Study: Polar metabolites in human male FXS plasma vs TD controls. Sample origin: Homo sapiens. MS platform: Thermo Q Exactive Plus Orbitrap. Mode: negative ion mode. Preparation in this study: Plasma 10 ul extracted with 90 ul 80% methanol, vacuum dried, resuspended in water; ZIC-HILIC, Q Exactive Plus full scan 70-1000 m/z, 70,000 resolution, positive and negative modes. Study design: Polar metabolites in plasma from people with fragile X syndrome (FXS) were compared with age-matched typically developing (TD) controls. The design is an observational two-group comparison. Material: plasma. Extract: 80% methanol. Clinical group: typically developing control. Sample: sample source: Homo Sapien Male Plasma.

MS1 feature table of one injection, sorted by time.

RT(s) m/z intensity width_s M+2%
647 291.084 3.7e5 14 -
648 98.963 7.5e5 7 -
648 389.051 5.0e5 12 3
648 84.942 7.6e4 39 -
648 345.003 7.5e4 3 -
648 166.050 6.8e4 24 -
648 123.901 6.5e4 6 -
650 253.914 4.7e5 13 2
650 156.926 3.1e5 10 -
650 140.965 1.6e5 9 -
650 194.935 9.9e4 9 -
650 89.036 8.8e4 10 -
650 456.808 7.8e4 13 -
651 132.056 7.8e5 6 -
651 79.956 5.5e5 7 -
651 176.916 3.1e5 10 -
651 196.931 2.9e5 9 -
651 195.926 2.9e5 9 -
651 176.941 2.6e5 10 -
651 336.859 2.4e5 12 -
651 254.894 1.8e5 7 -
651 218.905 1.1e5 14 -
651 136.939 9.3e4 7 -
651 138.055 8.5e4 13 -
651 259.839 6.9e4 8 -
651 236.884 3.5e5 7 -
653 97.958 8.0e5 11 -
653 254.904 7.5e4 13 -
653 97.180 7.2e4 17 -
653 450.791 6.4e4 10 -
653 434.813 6.4e4 11 -
653 314.863 1.8e5 10 -
653 254.982 1.2e5 11 -
654 134.035 8.3e5 6 -
654 133.051 6.7e5 9 -
654 108.019 6.7e5 6 -
654 159.067 6.4e5 6 -
654 124.050 4.5e5 6 -
654 118.941 3.8e5 19 -
654 119.024 3.6e5 6 -
654 187.062 3.4e5 6 -
654 116.024 2.7e5 4 -
654 138.066 2.5e5 4 -
654 188.057 2.4e5 4 -
654 120.019 2.4e5 4 -
654 196.975 2.3e5 7 -
654 152.046 2.3e5 4 -
654 94.003 2.2e5 4 -
654 158.046 2.1e5 4 -
654 214.073 1.9e5 6 -
654 225.089 1.8e5 3 -
654 330.842 1.6e5 10 -
654 139.050 1.6e5 6 -
654 210.078 1.6e5 6 -
654 96.055 1.6e5 4 -
654 178.061 1.6e5 4 -
654 146.054 1.5e5 4 -
654 200.094 1.4e5 4 -
654 140.045 1.4e5 6 -
654 132.019 1.2e5 4 -
654 152.917 1.1e5 14 -
654 166.017 1.0e5 16 -
654 149.035 9.7e4 6 -
654 170.046 9.1e4 6 -
654 199.073 8.7e4 6 -
654 227.104 7.8e4 4 -
654 232.084 7.3e4 3 -
654 148.014 7.2e4 30 -
654 271.095 7.1e4 4 -
654 232.874 7.0e4 9 -
654 231.100 6.4e4 4 -
655 216.981 4.1e5 16 -
657 78.958 3.7e5 14 -
657 288.987 8.0e4 5 -
657 94.950 6.7e4 24 -
657 294.994 6.9e5 12 6
657 293.997 1.7e5 12 -
658 250.986 7.8e4 10 -
659 371.975 2.8e5 4 -
660 450.948 1.6e5 4 8
660 502.930 2.6e5 6 16
661 92.024 7.9e5 6 -
661 120.056 7.4e5 12 -
661 171.067 7.3e5 14 -
661 159.067 6.8e5 13 -
661 105.045 6.0e5 6 -
661 186.078 5.8e5 6 -
661 175.062 5.6e5 6 -
661 98.023 4.4e5 151 -
661 172.062 4.4e5 6 -
661 189.078 4.2e5 6 -
661 149.046 4.2e5 6 -
661 198.078 4.0e5 6 -
661 160.051 4.0e5 6 -
661 144.056 3.9e5 12 -
661 119.024 3.8e5 6 -
661 202.073 3.8e5 6 -
661 162.066 3.7e5 17 -
661 187.062 3.4e5 16 -
661 177.077 3.3e5 6 -
